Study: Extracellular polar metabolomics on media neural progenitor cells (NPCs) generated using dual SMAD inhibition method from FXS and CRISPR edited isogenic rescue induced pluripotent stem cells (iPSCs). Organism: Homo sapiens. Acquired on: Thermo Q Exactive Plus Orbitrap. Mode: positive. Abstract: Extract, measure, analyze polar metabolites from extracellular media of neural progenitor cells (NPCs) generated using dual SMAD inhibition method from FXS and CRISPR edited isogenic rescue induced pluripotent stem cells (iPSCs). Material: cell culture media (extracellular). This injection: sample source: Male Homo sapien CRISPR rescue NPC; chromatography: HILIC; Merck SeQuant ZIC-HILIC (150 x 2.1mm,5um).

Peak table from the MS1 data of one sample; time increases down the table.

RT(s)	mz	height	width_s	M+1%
461	232.137	1.4e5	17	-
461	268.089	1.0e5	26	-
461	233.149	8.4e4	13	-
461	240.142	8.2e4	20	-
461	178.072	7.5e4	14	-
461	383.217	7.1e4	27	-
461	143.004	6.5e4	27	-
461	348.070	6.3e4	19	-
461	225.087	5.5e4	10	-
463	284.196	1.4e5	17	-
463	310.114	1.2e5	31	-
463	282.040	1.2e5	9	-
463	179.081	8.2e4	47	-
463	122.086	7.4e4	19	-
464	190.107	3.1e5	30	-
464	307.026	2.6e5	9	-
464	176.118	2.5e5	31	-
464	195.106	2.2e5	17	-
464	282.118	2.1e5	38	-
464	184.181	1.7e5	27	-
464	306.029	1.1e5	6	-
464	159.092	1.0e5	13	-
464	164.128	9.2e4	10	-
464	230.102	8.4e4	16	-
464	122.077	8.2e4	13	-
464	239.016	7.7e4	6	-
466	143.081	3.2e5	47	-
466	200.092	1.1e5	36	-
466	428.275	9.1e4	10	-
466	114.078	7.2e4	40	-
467	441.156	2.0e5	10	-
467	233.035	1.9e5	10	-
467	259.573	1.7e5	13	-
467	161.092	1.6e5	10	-
467	198.043	1.6e5	13	-
467	124.041	1.6e5	13	-
467	234.054	1.3e5	11	-
467	196.039	1.2e5	10	-
467	183.160	1.1e5	16	-
467	174.087	1.0e5	16	-
467	416.373	8.2e4	10	-
468	267.155	4.5e5	31	-
468	156.068	3.5e5	10	-
468	213.090	2.9e5	11	-
468	114.128	2.7e5	20	-
468	156.056	2.6e5	18	-
468	156.013	1.9e5	14	-
468	214.067	1.9e5	9	-
468	235.072	1.8e5	11	-
468	265.111	1.8e5	21	-
468	168.113	1.8e5	71	-
468	154.086	1.7e5	28	-
468	214.126	1.5e5	28	-
468	163.086	1.5e5	30	-
468	150.103	1.4e5	21	-
468	209.092	1.3e5	26	-
468	253.147	9.5e4	77	-
468	262.077	9.3e4	14	-
468	275.160	9.0e4	16	-
468	290.171	8.8e4	17	-
470	250.093	5.4e5	31	-
470	111.068	5.4e5	6	-
470	184.097	5.1e5	13	-
470	198.087	4.1e5	16	-
470	182.092	3.3e5	17	-
470	156.096	3.0e5	18	-
470	110.075	2.6e5	14	-
470	228.086	2.5e5	13	-
470	350.149	2.2e5	7	-
470	249.144	1.7e5	28	-
470	167.118	1.7e5	24	-
470	300.155	1.5e5	27	-
470	88.095	1.5e5	28	-
470	272.160	1.5e5	27	-
470	198.076	1.3e5	24	-
470	314.170	1.2e5	21	-
470	204.179	1.2e5	33	-
470	338.075	9.6e4	7	-
470	257.148	8.1e4	9	-
471	318.129	4.0e5	17	-
471	332.331	2.1e5	26	-
471	232.040	1.7e5	20	-
471	251.160	1.6e5	28	-
471	367.164	1.3e5	20	-
471	270.109	1.3e5	54	-
471	183.079	1.2e5	26	-
471	238.176	1.0e5	11	-
471	200.139	1.0e5	21	-
471	184.144	9.3e4	14	-
471	228.098	9.2e4	13	-
471	223.107	9.1e4	24	-
473	70.066	5.4e5	14	-
473	158.128	4.8e5	30	-
473	134.071	4.2e5	18	-
473	194.033	2.9e5	11	-
473	199.056	2.7e5	17	-
473	367.065	2.4e5	10	-
473	138.066	2.4e5	18	-
473	502.161	1.4e5	14	-
473	146.129	1.1e5	18	-
